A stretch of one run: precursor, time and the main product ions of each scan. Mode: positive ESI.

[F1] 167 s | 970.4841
dominant (above 40% of base peak): 699.3269 / 798.3992 / 799.4000
intermediate (10-40%): 301.1165 / 586.2514 / 685.3084 / 770.4102 / 781.3733 / 800.4098 / 970.4802

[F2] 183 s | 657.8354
dominant (above 40% of base peak): 214.1184
intermediate (10-40%): 169.0969 / 175.1169 / 186.1232 / 197.0920 / 215.1156 / 313.1882 / 315.1307 / 416.2611 / 458.1890

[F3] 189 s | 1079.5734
dominant (above 40% of base peak): 1079.5715
minor (below 10%): 189.0845 / 317.2154 / 318.2221 / 414.2293 / 432.2423 / 519.2813 / 561.3022 / 753.3666 / 763.3729

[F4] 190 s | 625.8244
dominant (above 40% of base peak): 622.0273 / 623.0311
intermediate (10-40%): 173.1282 / 201.1228 / 624.0306
minor (below 10%): 270.1436 / 357.1768 / 446.2390 / 540.0056 / 541.0070

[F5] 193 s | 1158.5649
dominant (above 40% of base peak): 1158.5636
intermediate (10-40%): 344.1456 / 428.2133 / 458.1902 / 557.2569 / 656.3249 / 899.4098 / 970.4486 / 971.4520 / 1083.5327

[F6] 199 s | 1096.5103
dominant (above 40% of base peak): 683.2850 / 1096.5110
intermediate (10-40%): 340.1466 / 570.2018 / 655.2894
minor (below 10%): 209.1026 / 414.2368 / 455.1695 / 684.2792 / 965.4156

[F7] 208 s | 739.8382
dominant (above 40% of base peak): 237.1236 / 265.1170
intermediate (10-40%): 110.0698 / 120.0787 / 235.1185 / 238.1250 / 485.7185 / 534.2463 / 534.7438 / 739.8387

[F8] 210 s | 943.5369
dominant (above 40% of base peak): 943.5361
intermediate (10-40%): 390.2149
minor (below 10%): 285.1569 / 391.2148 / 438.2359 / 503.2979 / 509.3096 / 526.3302 / 560.3162 / 674.3613

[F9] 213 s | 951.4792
dominant (above 40% of base peak): 951.4767
intermediate (10-40%): 185.1652 / 213.1581 / 349.1500 / 396.2268 / 414.2351 / 533.3088 / 543.2886 / 561.3021 / 763.3677

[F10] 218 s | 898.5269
dominant (above 40% of base peak): 540.3400
intermediate (10-40%): 155.0807 / 173.0920 / 189.0872 / 541.3402 / 627.3737 / 767.4299 / 768.4415 / 898.5270
minor (below 10%): 181.0485

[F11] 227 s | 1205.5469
dominant (above 40% of base peak): 1205.5469
intermediate (10-40%): 120.0795 / 423.2040 / 492.2245 / 657.3008 / 696.3201 / 783.3544 / 829.3500 / 942.4448 / 1029.4691

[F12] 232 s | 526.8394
dominant (above 40% of base peak): 255.0638 / 274.0386 / 277.0472 / 283.0435
intermediate (10-40%): 311.0228 / 329.0331
minor (below 10%): 256.0681 / 275.0407 / 278.0509 / 293.0125

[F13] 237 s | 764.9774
dominant (above 40% of base peak): 229.1558
intermediate (10-40%): 86.0979 / 129.1019 / 199.1824 / 227.1764 / 230.1607 / 329.1829 / 340.1960
minor (below 10%): 212.1029 / 340.2576

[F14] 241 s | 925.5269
dominant (above 40% of base peak): 925.5271
intermediate (10-40%): 922.0134
minor (below 10%): 372.2032 / 509.3113 / 739.4369 / 755.4144 / 897.5156 / 898.5433 / 908.5128 / 923.0148

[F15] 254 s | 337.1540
dominant (above 40% of base peak): 337.1544
intermediate (10-40%): 293.0907 / 294.0970 / 309.1227 / 321.1248 / 322.1317
minor (below 10%): 307.1113 / 308.1161 / 310.1288 / 323.1335

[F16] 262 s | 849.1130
dominant (above 40% of base peak): 271.0608 / 363.0389 / 579.0603 / 597.0720
intermediate (10-40%): 272.0590 / 309.0071 / 327.0164 / 345.0272 / 580.0609 / 598.0721

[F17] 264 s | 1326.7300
dominant (above 40% of base peak): 771.4050 / 772.4055 / 1326.7322
intermediate (10-40%): 443.2483 / 511.2640 / 556.3319 / 773.4066 / 938.5379 / 939.5375
minor (below 10%): 640.3104

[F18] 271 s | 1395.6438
dominant (above 40% of base peak): 229.0704 / 289.0921
intermediate (10-40%): 127.0384 / 169.0492 / 187.0593 / 290.0941 / 439.3581 / 457.3669
minor (below 10%): 163.0614 / 421.3432

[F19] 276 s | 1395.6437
dominant (above 40% of base peak): 169.0489 / 229.0698 / 289.0922
intermediate (10-40%): 109.0276 / 141.0192 / 163.0601 / 421.3470 / 439.3580 / 440.3591 / 457.3663

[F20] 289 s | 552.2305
dominant (above 40% of base peak): 395.2275 / 413.2353 / 493.1933 / 511.2037
intermediate (10-40%): 396.2283 / 411.2240 / 414.2420 / 431.2498 / 494.1958 / 512.2090

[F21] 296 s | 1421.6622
dominant (above 40% of base peak): 169.0490 / 331.1018
intermediate (10-40%): 109.0295 / 211.0595 / 271.0858 / 457.3662 / 458.3738
minor (below 10%): 332.1037 / 439.3582 / 440.3598

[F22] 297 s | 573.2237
dominant (above 40% of base peak): 448.1388
intermediate (10-40%): 166.0856 / 283.0638 / 449.1416
minor (below 10%): 153.0898 / 284.0615 / 291.1678 / 291.2013 / 448.0355 / 450.1483

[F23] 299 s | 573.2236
dominant (above 40% of base peak): 448.1400
intermediate (10-40%): 166.0867 / 283.0579 / 449.1417
minor (below 10%): 167.0916 / 180.1008 / 284.0585 / 291.1714 / 450.1407

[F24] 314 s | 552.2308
dominant (above 40% of base peak): 395.2254 / 413.2370 / 493.1926 / 511.2030 / 529.2148
intermediate (10-40%): 414.2413 / 431.2481 / 494.1949 / 512.2068 / 530.2152

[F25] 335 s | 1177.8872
dominant (above 40% of base peak): 357.2789
intermediate (10-40%): 358.2820 / 375.2893
minor (below 10%): 175.1494 / 243.2089 / 339.2701 / 340.2737 / 359.2858 / 376.2916 / 749.5662

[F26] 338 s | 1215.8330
dominant (above 40% of base peak): 821.5240 / 822.5270 / 823.5381
intermediate (10-40%): 819.5095 / 820.5103 / 824.5435
minor (below 10%): 435.2496 / 825.5291 / 826.5272 / 827.5344

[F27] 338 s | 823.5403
dominant (above 40% of base peak): 435.2496 / 821.5217 / 823.5357
intermediate (10-40%): 429.2354 / 430.2428 / 431.2450 / 449.2585 / 465.2556 / 624.8702 / 625.3757

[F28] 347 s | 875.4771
dominant (above 40% of base peak): 875.4782
minor (below 10%): 437.1906

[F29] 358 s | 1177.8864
dominant (above 40% of base peak): 357.2791
intermediate (10-40%): 358.2822 / 375.2892 / 785.5927 / 786.5961
minor (below 10%): 339.2684 / 359.2853 / 376.2927 / 767.5825 / 787.6002

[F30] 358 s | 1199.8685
dominant (above 40% of base peak): 415.2822
intermediate (10-40%): 416.2856 / 433.2927 / 807.5745 / 808.5768
minor (below 10%): 357.2784 / 417.2891 / 434.2963 / 608.4202 / 809.5809

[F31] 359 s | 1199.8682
dominant (above 40% of base peak): 415.2821
intermediate (10-40%): 416.2857 / 433.2926 / 807.5739 / 808.5773
minor (below 10%): 357.2785 / 413.2664 / 417.2885 / 434.2957 / 809.5823

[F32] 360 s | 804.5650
dominant (above 40% of base peak): 415.2820
intermediate (10-40%): 357.2791 / 358.2822 / 413.2665 / 416.2857 / 433.2933
minor (below 10%): 414.2693 / 434.2962 / 608.4193 / 608.9212

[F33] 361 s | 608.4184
dominant (above 40% of base peak): 357.2782
intermediate (10-40%): 358.2826 / 431.2475 / 432.2499 / 447.2420 / 449.2575 / 467.2674
minor (below 10%): 413.2374 / 429.2321 / 450.2576

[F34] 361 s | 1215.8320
dominant (above 40% of base peak): 823.5396 / 824.5441
intermediate (10-40%): 821.5239 / 822.5264 / 825.5449
minor (below 10%): 431.2505 / 449.2565 / 627.3914 / 826.5432 / 827.5453

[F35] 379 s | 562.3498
dominant (above 40% of base peak): 562.3531
intermediate (10-40%): 188.0687 / 560.3373
minor (below 10%): 397.2655 / 398.2682 / 491.2971 / 544.3315

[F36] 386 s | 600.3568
dominant (above 40% of base peak): 577.3407
intermediate (10-40%): 559.3327 / 578.3427 / 595.3503
minor (below 10%): 531.3404 / 560.3333 / 561.3417 / 579.3503 / 596.3524 / 597.3569

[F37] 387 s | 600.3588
dominant (above 40% of base peak): 577.3410
intermediate (10-40%): 559.3289 / 578.3436 / 579.3424 / 595.3504 / 596.3553
minor (below 10%): 560.3339 / 597.3439

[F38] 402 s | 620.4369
dominant (above 40% of base peak): 540.0060
intermediate (10-40%): 393.9685 / 413.9764 / 455.9864 / 475.9904 / 477.9895 / 541.0082 / 558.0157
minor (below 10%): 331.9560 / 415.9729

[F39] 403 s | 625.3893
dominant (above 40% of base peak): 622.0285
intermediate (10-40%): 540.0066 / 623.0325
minor (below 10%): 393.9729 / 455.9851 / 475.9955 / 477.9901 / 541.0093 / 558.0161 / 625.3913

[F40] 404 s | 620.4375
dominant (above 40% of base peak): 540.0049
intermediate (10-40%): 393.9694 / 413.9757 / 455.9869 / 475.9951 / 477.9898 / 558.0176
minor (below 10%): 331.9514 / 415.9729 / 541.0117

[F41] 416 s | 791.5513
dominant (above 40% of base peak): 415.2534 / 433.2626 / 451.2735 / 791.5470
intermediate (10-40%): 434.2639 / 452.2785
minor (below 10%): 397.2386 / 416.2563 / 451.2254 / 453.2755

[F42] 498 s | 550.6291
dominant (above 40% of base peak): 550.6281
minor (below 10%): 298.3443

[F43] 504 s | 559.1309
dominant (above 40% of base peak): 559.1293
intermediate (10-40%): 357.0672
minor (below 10%): 223.0644 / 225.0589 / 285.0081 / 299.0600 / 301.0589 / 355.0698 / 356.0718 / 358.0717

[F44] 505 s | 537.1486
dominant (above 40% of base peak): 223.0622 / 225.0418 / 285.0096 / 355.0692
intermediate (10-40%): 73.0467 / 266.9976 / 281.0524 / 286.0102 / 299.0611 / 356.0658

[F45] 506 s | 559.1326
dominant (above 40% of base peak): 559.1315
intermediate (10-40%): 357.0708
minor (below 10%): 223.0621 / 225.0459 / 226.0479 / 287.0086 / 299.0631 / 301.0553 / 356.0772 / 358.0683

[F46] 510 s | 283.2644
dominant (above 40% of base peak): 102.0905 / 192.8690 / 210.8829 / 220.8667 / 228.8945 / 230.8650
intermediate (10-40%): 233.8969

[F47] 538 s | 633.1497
dominant (above 40% of base peak): 633.1498
intermediate (10-40%): 356.0698 / 357.0671
minor (below 10%): 223.0609 / 225.0440 / 285.0099 / 287.0078 / 355.0684 / 358.0779 / 373.1008

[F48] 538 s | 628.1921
dominant (above 40% of base peak): 223.0635 / 355.0695
intermediate (10-40%): 225.0423 / 281.0521 / 285.0096 / 299.0631 / 356.0695 / 357.0691 / 359.0273 / 371.0999

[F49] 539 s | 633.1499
dominant (above 40% of base peak): 633.1490
intermediate (10-40%): 355.0672 / 357.0673
minor (below 10%): 223.0626 / 225.0550 / 267.9995 / 299.0616 / 356.0699 / 358.0682 / 361.0268

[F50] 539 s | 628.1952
dominant (above 40% of base peak): 223.0625 / 355.0692
intermediate (10-40%): 225.0417 / 281.0501 / 285.0089 / 299.0617 / 356.0705 / 357.0686 / 359.0273 / 371.1006

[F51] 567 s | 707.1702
dominant (above 40% of base peak): 707.1672
minor (below 10%): 149.0442 / 224.0579 / 225.0612 / 284.8186 / 285.0086 / 299.0592 / 357.0735 / 705.4630

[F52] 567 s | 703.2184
dominant (above 40% of base peak): 355.0700
intermediate (10-40%): 223.0634 / 281.0505 / 299.0640 / 341.0164 / 356.0715 / 357.0681 / 359.0301 / 371.1021 / 429.0872

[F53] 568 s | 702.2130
dominant (above 40% of base peak): 223.0621 / 355.0702
intermediate (10-40%): 285.0098 / 299.0613 / 341.0175 / 356.0702 / 357.0678 / 359.0302 / 371.1020 / 429.0886

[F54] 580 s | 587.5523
dominant (above 40% of base peak): 587.5487
intermediate (10-40%): 558.0128
minor (below 10%): 80.9470 / 586.0416

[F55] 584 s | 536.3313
dominant (above 40% of base peak): 253.0420 / 282.2788 / 309.1052 / 365.1667
intermediate (10-40%): 283.2779 / 299.3064 / 310.1041 / 366.1684 / 421.2280 / 499.2795

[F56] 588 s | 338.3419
dominant (above 40% of base peak): 88.0753 / 95.0841 / 97.1010 / 102.0921 / 107.0818 / 135.1163 / 144.1416 / 184.8916 / 303.3017 / 321.3142

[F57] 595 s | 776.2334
dominant (above 40% of base peak): 355.0695 / 356.0700
intermediate (10-40%): 223.0639 / 281.0529 / 299.0605 / 341.0187 / 357.0689 / 359.0284 / 371.1018 / 429.0865

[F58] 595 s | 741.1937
dominant (above 40% of base peak): 281.0519 / 299.0608 / 359.0299
intermediate (10-40%): 149.0444 / 167.0547 / 225.0423 / 300.0614 / 341.0182 / 355.0671 / 415.0372

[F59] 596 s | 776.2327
dominant (above 40% of base peak): 299.0624 / 355.0701 / 359.0280
intermediate (10-40%): 223.0636 / 281.0511 / 285.0094 / 356.0703 / 357.0691 / 371.1009 / 429.0890

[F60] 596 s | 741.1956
dominant (above 40% of base peak): 281.0512 / 299.0619 / 359.0292
intermediate (10-40%): 149.0439 / 167.0543 / 239.0943 / 300.0609 / 341.0187 / 355.0692 / 415.0368

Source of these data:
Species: Acinonyx jubatus
Mass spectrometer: maXis
Health: healthy
Material: feces
Treatment: pre-transition diet
Data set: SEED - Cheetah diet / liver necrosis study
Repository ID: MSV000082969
